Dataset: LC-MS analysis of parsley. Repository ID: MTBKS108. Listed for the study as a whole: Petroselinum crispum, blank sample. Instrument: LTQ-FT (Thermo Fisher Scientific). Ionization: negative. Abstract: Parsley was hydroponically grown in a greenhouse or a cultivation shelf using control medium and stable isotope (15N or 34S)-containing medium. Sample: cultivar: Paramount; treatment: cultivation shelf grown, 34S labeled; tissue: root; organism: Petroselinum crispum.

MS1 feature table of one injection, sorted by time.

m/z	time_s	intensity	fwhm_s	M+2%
449.3818	3734	1.2e4	18	-
559.8896	3734	1.2e4	16	-
563.8668	3734	1.2e4	22	-
957.1376	3734	1.2e4	20	-
1134.4109	3736	4.8e4	14	-
1129.4892	3736	4.4e4	16	-
1120.6272	3736	4.0e4	18	-
1124.1285	3736	3.7e4	18	-
1127.6519	3736	3.5e4	18	-
846.0789	3736	2.6e4	20	-
1125.8879	3736	2.6e4	18	-
483.0748	3736	2.5e4	20	-
1343.9033	3736	2.2e4	18	-
1348.9414	3736	2.2e4	20	-
1354.0192	3736	2.2e4	18	-
614.1507	3736	2.1e4	16	-
690.9342	3736	2.1e4	18	-
481.1368	3736	2.0e4	18	-
671.9693	3736	2.0e4	18	-
552.7470	3736	2.0e4	16	-
566.1988	3736	1.8e4	18	-
690.9213	3736	1.7e4	24	-
611.6092	3736	1.6e4	16	-
789.6358	3736	1.4e4	24	-
569.2196	3736	1.4e4	20	-
482.2115	3736	1.4e4	20	-
345.4685	3736	1.3e4	16	-
516.2345	3736	1.3e4	22	-
789.6187	3736	1.3e4	22	-
1155.4627	3739	3.0e4	11	-
1187.3966	3739	3.0e4	24	-
1243.0082	3739	2.2e4	11	-
1133.5674	3739	1.6e4	18	-
1351.5377	3741	2.8e4	13	-
782.2926	3743	3.7e4	16	-
181.0717	3743	2.2e4	193	-
181.0713	3743	2.1e4	122	-
564.2188	3747	2.1e4	38	-
727.2654	3752	3.2e4	14	-
684.1704	3757	1.3e4	17	-
